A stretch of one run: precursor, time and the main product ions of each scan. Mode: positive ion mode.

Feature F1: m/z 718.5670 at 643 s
> 50 %: [184.0726]
4–15 %: [185.0808 252.2648 264.2689 506.4857 518.4910 718.5607]
≤ 4 %: [137.1291 205.0843 205.9332 265.2732 339.2894 478.3269 519.4950 536.5117 537.5086 578.5253 677.4510]

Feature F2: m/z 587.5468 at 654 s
> 50 %: [587.5486]
4–15 %: [121.1012 169.0390 183.0592 194.1936 205.0804 233.1503 235.0882 268.1315 353.3546 380.1735 527.4721 570.4948 585.5023]

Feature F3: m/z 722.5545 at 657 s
> 50 %: [722.5549]
15–50 %: [184.0733]
4–15 %: [164.0055 185.0738 279.2667 542.4880 561.5197 666.4857 681.4802]
≤ 4 %: [125.0583 135.1145 266.2593 386.2506 417.2380 441.2383 664.4676 667.4936 682.4825]

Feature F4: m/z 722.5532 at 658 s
> 50 %: [722.5516]
15–50 %: [184.0726]
4–15 %: [164.0080 542.4880 681.4833]
≤ 4 %: [86.0935 185.0794 279.2679 339.2903 540.4952 543.4887 561.5268 583.5068 664.4630 665.4778 666.4774 682.4828 720.5710]

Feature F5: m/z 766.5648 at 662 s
> 50 %: [184.0731]
4–15 %: [123.1158 146.9800 164.0072 183.1184 185.0771 561.4933 575.4949 605.5507 623.5031 625.5201 626.5500 627.5205 707.4938 709.5095 710.5209 764.5322 766.5568]

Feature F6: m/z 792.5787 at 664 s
> 50 %: [184.0723]
4–15 %: [185.0743 186.0760 605.5463 735.5244 789.6187 790.5443 790.5825]
≤ 4 %: [86.0964 176.9907 247.2434 591.5666 609.5296 652.5404 733.4793 737.5444 788.5552 788.6418]

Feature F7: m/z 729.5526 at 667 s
> 50 %: [184.0719 339.2910]
15–50 %: [146.9801 337.2732 543.4902 545.4481 669.4418]
4–15 %: [86.0939 135.1152 164.0066 294.3140 311.2587 338.2724 340.2869 392.2921 523.4705 667.4904 670.4533]

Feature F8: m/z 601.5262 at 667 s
> 50 %: [601.5222]
4–15 %: [123.1144 125.0845 143.0702 195.0956 225.0053 252.0865 266.1414 307.1601 519.2819 527.1963 541.4522 542.4545 545.5467 599.2126 599.5078]

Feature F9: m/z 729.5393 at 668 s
> 50 %: [184.0721 339.2894]
15–50 %: [146.9799 337.2774 523.4703 545.4560 669.4450]
4–15 %: [86.0955 185.0781 213.1207 307.2981 338.2735 340.2900 391.2899 396.3086 543.4925 546.4526 670.4512]

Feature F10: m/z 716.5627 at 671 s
> 50 %: [184.0712]
4–15 %: [181.1187 185.0766 251.1586 339.3272 367.1826 378.2769 459.3502 497.2721 531.2570]
≤ 4 %: [181.0862 266.9982 280.1623 339.2829 340.2890 499.2857 578.5113 713.5235]

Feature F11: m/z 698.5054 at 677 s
> 50 %: [184.0708 339.2873]
15–50 %: [119.0853 638.4494]
4–15 %: [97.0974 104.1013 109.1136 119.1182 185.0751 279.2610 313.2709 335.2551 337.2736 364.2674 491.2836 514.4536 517.4744 641.5031]

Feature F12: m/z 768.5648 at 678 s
> 50 %: [184.0724]
15–50 %: [164.0076]
4–15 %: [146.9804 279.2726 282.1931 625.5259 626.5167 627.5208 628.5272 629.4724 709.5135 710.5255 725.4974 726.5063 727.4788 727.5773 766.5658 768.5714]

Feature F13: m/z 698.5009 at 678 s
> 50 %: [119.0839 184.0717 339.2878]
15–50 %: [364.2647 514.4671]
4–15 %: [109.0965 110.0739 120.9646 181.1638 279.2639 307.2954 439.3750 455.2654 515.4530 516.4950 522.5213 642.5421 681.4708]

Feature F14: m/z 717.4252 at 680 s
> 50 %: [184.0730 497.2772]
15–50 %: [498.2825 717.4244]
4–15 %: [97.0974 149.1340 193.1615 271.1115 337.2728 363.1686 405.3365 417.2987 441.2116 459.3553 499.2878 515.3015 577.5311 661.3776]

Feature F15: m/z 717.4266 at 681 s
> 50 %: [184.0727 497.2739]
15–50 %: [498.2859]
4–15 %: [135.1169 185.0697 193.1187 200.8653 205.0357 231.0319 237.1055 251.1239 263.2378 280.2622 291.1897 401.3025 441.2116 499.2890 577.5120]

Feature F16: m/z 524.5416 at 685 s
> 50 %: [268.2965]
15–50 %: [256.2615 257.2689 506.5340]
4–15 %: [98.1018 101.0585 116.1053 128.0014 191.1803 203.1771 217.0995 237.1510 270.2939 286.3057 335.1819 389.2219 455.3284 521.3807]

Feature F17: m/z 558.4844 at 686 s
> 50 %: [558.4858]
4–15 %: [124.0388 125.0787 149.1304 177.0857 181.0827 197.1148 215.1236 241.0676 244.1240 259.2132 277.1801 297.1290 313.1520 321.1680 331.1523 356.0681 556.4607]

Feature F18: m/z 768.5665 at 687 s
> 50 %: [184.0703]
15–50 %: [164.0066 709.5120 727.4763]
4–15 %: [146.9790 185.0735 361.2752 563.5474 584.6332 625.5172 626.5305 627.5255 641.5057 642.5440 707.5068 708.4971 710.5140 768.5609]

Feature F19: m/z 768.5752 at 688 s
> 50 %: [184.0710]
15–50 %: [727.4728]
4–15 %: [164.0061 563.5292 565.5462 605.5527 625.5121 627.5505 629.4844 629.5530 641.5140 708.4971 709.5141 725.5091 728.4662 745.4733 766.5684 768.5850]

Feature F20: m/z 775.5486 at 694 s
> 50 %: [184.0729]
4–15 %: [185.0766 385.2708 731.4979 772.5199 773.6169]
≤ 4 %: [159.1150 210.0860 230.1255 245.2565 287.2505 307.3128 355.0668 362.2651 609.5062 728.4883 773.5440 775.5413]

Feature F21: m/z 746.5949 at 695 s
> 50 %: [184.0729]
15–50 %: [185.0771 385.2737 605.5472 606.5536]
4–15 %: [142.0336 149.1353 185.9901 266.2868 364.2632 364.3134 365.2655 386.2701 549.5402 605.4755 607.5586 684.4995 746.5997]

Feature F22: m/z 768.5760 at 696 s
> 50 %: [184.0722]
15–50 %: [195.0007 707.4965]
4–15 %: [146.9815 164.0064 185.0735 296.2527 487.2156 563.5370 605.5516 625.5106 626.5217 627.5351 629.4794 725.5046 727.4643 728.5075 766.5642]

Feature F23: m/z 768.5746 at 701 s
> 50 %: [184.0735]
15–50 %: [164.0064 629.4816]
4–15 %: [95.0840 120.9648 127.1443 145.9980 149.0921 185.0835 279.2650 441.2320 507.9370 605.5461 625.5174 707.5092 709.5204 725.5123 766.5555]

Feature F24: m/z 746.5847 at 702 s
> 50 %: [184.0721]
15–50 %: [385.2733 605.5480]
4–15 %: [185.0753 265.2589 604.5346 606.5536 607.5549]
≤ 4 %: [109.1062 129.0679 203.1744 267.2617 337.2724 364.2743 386.2773 607.5057 707.4976 744.5936]

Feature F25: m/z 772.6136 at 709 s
> 50 %: [184.0734]
4–15 %: [104.1056 120.9635 125.0031 185.0741 307.2962 385.2691 390.2830 392.2898 414.2758 628.5465 631.5674 727.4681 728.4750 769.6551 770.5065 770.5903 772.6149]

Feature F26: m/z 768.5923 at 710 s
> 50 %: [184.0722]
15–50 %: [625.5210]
4–15 %: [149.1235 339.2892 397.2293 425.1838 484.3407 499.2152 563.5241 565.5370 575.4922 626.5246 628.5057 631.5721 707.5042 727.4552]

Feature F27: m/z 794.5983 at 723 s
> 50 %: [184.0733]
15–50 %: [146.9825 794.6008]
4–15 %: [143.0814 297.1351 307.2963 523.4919 545.4539 605.5417 669.4440 728.5286 728.8579 729.5497 735.5416 737.5576 753.4645 790.5306 792.5985]

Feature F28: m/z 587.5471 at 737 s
> 50 %: [587.5438]
4–15 %: [133.9704 137.0564 191.0647 235.1267 263.1252 267.1179 297.0971 298.2126 303.1582 356.2443 487.4104 499.4832 527.4501 529.3734 585.3588 585.4159 585.5280]

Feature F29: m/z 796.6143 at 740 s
> 50 %: [184.0725]
15–50 %: [146.9796 195.0051]
4–15 %: [81.0681 123.1222 124.9926 397.1898 467.2498 669.4528 728.5187 729.5279 735.5226 736.5323 737.4995 738.5317 753.4711 792.5829 794.5972]

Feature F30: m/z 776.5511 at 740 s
> 50 %: [184.0719]
15–50 %: [385.2700 597.4784]
4–15 %: [109.1002 120.9618 146.9773 164.0023 184.1085 185.0824 263.2336 409.2108 595.4686 636.5640 731.4957 733.5269 754.5293 772.6002 774.5149]

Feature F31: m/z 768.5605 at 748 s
> 50 %: [184.0723]
15–50 %: [164.0055 725.5090 768.5507]
4–15 %: [120.9703 121.1005 195.0087 383.1717 458.2390 605.5426 627.5319 628.5393 628.7518 629.4850 688.4740 708.4750 727.4672 766.5757]

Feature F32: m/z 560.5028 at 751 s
> 50 %: [560.5011]
4–15 %: [123.0810 215.0928 321.2093]
≤ 4 %: [161.1250 190.9604 209.9456 256.9568 272.2448 301.2218 307.3059 317.2064 429.2524 452.9475 542.4715 542.5073 543.4484 557.3021]

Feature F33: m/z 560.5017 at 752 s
> 50 %: [560.5036]
≤ 4 %: [93.0676 111.1109 121.0606 133.1015 181.1123 189.1195 191.0626 191.1118 218.1291 235.0903 291.1583 296.1519 307.2203 343.1986 391.2161 398.9703 445.1825]

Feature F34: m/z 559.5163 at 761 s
> 50 %: [559.5200]
4–15 %: [138.0564 181.0801 184.9758 213.1102 220.1657 246.1439 311.1809 313.3328 317.1971 327.3022 333.1760 456.3502 490.3176 515.3093]

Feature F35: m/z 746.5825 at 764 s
> 50 %: [184.0726]
15–50 %: [605.5477]
4–15 %: [81.0671 120.9728 123.1174 139.1403 158.1053 185.0729 185.9920 186.0754 267.2696 269.2302 385.2713 438.2885 606.5518 683.5093 744.5940 746.5863]

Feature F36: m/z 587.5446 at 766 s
> 50 %: [587.5504]
4–15 %: [123.1136 137.0622 139.0750 181.0713 195.1037 195.1302 236.2346 255.1200 307.1414 327.1629 365.1868 437.1826 475.2975 533.3517]

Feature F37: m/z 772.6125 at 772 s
> 50 %: [184.0724]
15–50 %: [164.0058]
4–15 %: [95.0813 145.9983 185.0738 194.9973 385.2715 627.5457 628.5305 711.5284 727.4826 728.4889 733.5157 768.5840 769.3840 770.5044 770.5745 772.6114]

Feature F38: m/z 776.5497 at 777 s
> 50 %: [184.0726]
15–50 %: [146.9841 776.5528]
4–15 %: [95.0856 146.0175 164.0075 279.2601 307.2903 385.2686 389.3069 402.2233 575.5114 597.4825 614.5479 670.4390 721.4741 754.5401 773.5327]

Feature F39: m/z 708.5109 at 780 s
> 50 %: [184.0722]
15–50 %: [495.2643 551.3278 607.3882 663.4509]
4–15 %: [185.0743 496.2714 552.3291 608.3962 664.4554 706.5396]
≤ 4 %: [439.2030 553.3360 665.4642]

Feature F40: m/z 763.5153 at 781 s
> 50 %: [101.0708 184.0719]
15–50 %: [185.0748]
4–15 %: [102.0715 123.1159 237.1154 369.3508 385.2015 395.1357 535.2910 705.4818 707.5139 760.5736 761.5539 761.5850 761.9937]
≤ 4 %: [102.1270 723.4624]

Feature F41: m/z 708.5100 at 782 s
> 50 %: [184.0730 551.3282 607.3884 663.4509]
15–50 %: [495.2647 552.3318 608.3904 664.4576]
4–15 %: [185.0747 496.2713 553.3309 609.3972 665.4597 706.5385]
≤ 4 %: [439.2056 610.4017 663.5934 708.5051]

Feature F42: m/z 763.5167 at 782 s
> 50 %: [101.0698]
15–50 %: [184.0740]
4–15 %: [100.1098 102.0696 185.0763 663.4512]
≤ 4 %: [99.0968 100.0749 164.0066 164.0360 563.5344 571.4741 601.5579 613.5184 625.5200 721.5062 759.5773 760.5754]

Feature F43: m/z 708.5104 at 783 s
> 50 %: [184.0728 495.2662 551.3273 607.3892 663.4519]
15–50 %: [496.2692 552.3299 608.3926 664.4571]
4–15 %: [185.0752 439.2050 553.3352 609.3969 665.4616 706.5376]
≤ 4 %: [497.2687]

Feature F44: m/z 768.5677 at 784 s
> 50 %: [184.0715]
15–50 %: [101.0698]
4–15 %: [102.0825 108.0793 109.0712 110.0693 120.9645 146.9820 164.0042 185.0739 253.1028 279.2681 313.2724 605.5606 627.5245 628.5291 725.5030 727.4899]

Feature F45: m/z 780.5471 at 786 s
> 50 %: [146.9805 184.0715 597.4857 721.4727 780.5516]
15–50 %: [551.3279 575.5025 598.4844 607.3854 663.4611 722.4838]
4–15 %: [122.0941 137.1301 164.9899 361.2759 664.4362 723.4766 735.5283]

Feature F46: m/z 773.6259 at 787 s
> 50 %: [184.0718]
4–15 %: [109.0770 110.0597 124.9963 146.9812 164.0098 185.0773 195.0014 385.2750 390.2715 632.5590 711.5279 733.5184]
≤ 4 %: [111.0912 631.5071 731.4990 734.5281 770.6041]

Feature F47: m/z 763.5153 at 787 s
> 50 %: [101.0696 184.0724]
4–15 %: [185.0764]
≤ 4 %: [100.1109 102.0730 102.1276 186.0817 339.2865 608.3843]

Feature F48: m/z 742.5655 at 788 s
> 50 %: [184.0728]
15–50 %: [146.9821 605.5578]
4–15 %: [197.1882 337.2748 537.5203 549.4827 603.5377 669.4431 683.5031 686.4575 695.4426 695.4717 703.4537 742.5647]
≤ 4 %: [185.0813 265.2680 599.5088]

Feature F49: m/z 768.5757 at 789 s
> 50 %: [184.0724]
15–50 %: [768.5820]
4–15 %: [101.0705 120.9639 146.9817 164.0054 185.0761 195.0019 627.5421 709.5159 710.5215 725.5139 766.5723]
≤ 4 %: [563.5415 605.5494 628.5443 707.4924 754.5458]

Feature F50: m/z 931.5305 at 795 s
> 50 %: [286.9860 931.5208]
15–50 %: [184.0709 655.5623 780.5564 781.5557]
4–15 %: [86.0993 123.1134 252.8786 258.8652 274.2712 362.9273 456.8243 666.4663 728.5248 729.5208 749.4706 798.5410]

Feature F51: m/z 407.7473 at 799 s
> 50 %: [181.0295 189.0030 258.0002 335.1639]
15–50 %: [140.9814 154.9962 158.9908 170.9934 172.9910 174.9871 183.0415 184.0695 190.9989 203.0252 255.0634 281.0935 347.1759 353.1714]

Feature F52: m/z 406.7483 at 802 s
> 50 %: [335.1638]
15–50 %: [124.9976 163.0143 184.0711 256.0013 333.1525 336.1627 347.1892 351.1609 353.1737]
4–15 %: [95.0890 187.0045 189.0012 243.0665 284.2845 311.1610 327.1558 363.1942]

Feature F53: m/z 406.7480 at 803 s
> 50 %: [335.1649]
15–50 %: [353.1765]
4–15 %: [95.0853 124.9987 151.1457 163.0164 189.0069 255.0661 311.1907 329.1768 331.1281 333.1472 334.1453 337.2017 339.2136 347.1852 351.1764 354.2021]

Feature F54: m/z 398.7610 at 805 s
> 50 %: [337.2020]
15–50 %: [184.0720 213.9574 256.0043 319.1939 355.2117 370.2388]
4–15 %: [86.0985 163.0109 274.0166 296.2082 299.1269 309.1419 336.8021 338.2148 339.2267 369.7329 380.2409]

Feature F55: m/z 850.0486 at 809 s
> 50 %: [807.9986]
15–50 %: [850.0498]
4–15 %: [130.0563 289.9702 291.9614 372.7411 378.2248 539.8009 605.5378 605.8826 734.4424 770.2673 784.2178 788.3516 797.1810 808.9973 822.5159 847.0908]

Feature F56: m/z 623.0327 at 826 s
> 50 %: [477.9934 623.0385]
15–50 %: [229.9251 232.0759 256.0951 309.9391 351.9664 393.3892 393.9571 423.1486 455.9997 480.5367 482.9419 496.0757 540.0092 549.1815 558.0137 581.3268]

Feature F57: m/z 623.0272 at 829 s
> 50 %: [477.9953 540.0053 623.0300]
15–50 %: [136.0603 205.0758 351.9712 352.4125 397.2550 412.4246 414.0062 448.6823 453.7850 472.0397 475.9831 478.5811 513.7430 519.2628 560.4047]

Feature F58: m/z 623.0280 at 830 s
> 50 %: [477.9875 540.0186]
15–50 %: [136.0636 143.0199 309.9628 329.9604 343.7186 352.9543 374.9657 380.0048 393.8377 393.9635 414.0161 457.9883 478.4783 494.0059 558.0153 575.9730]

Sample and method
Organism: Homo sapiens
Instrument: maXis
Method: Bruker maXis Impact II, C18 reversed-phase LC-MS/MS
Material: sputum
Extract: ethyl acetate and methanol
Clinical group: cystic fibrosis
Project: Longitudinal CF Sputum Samples
Repository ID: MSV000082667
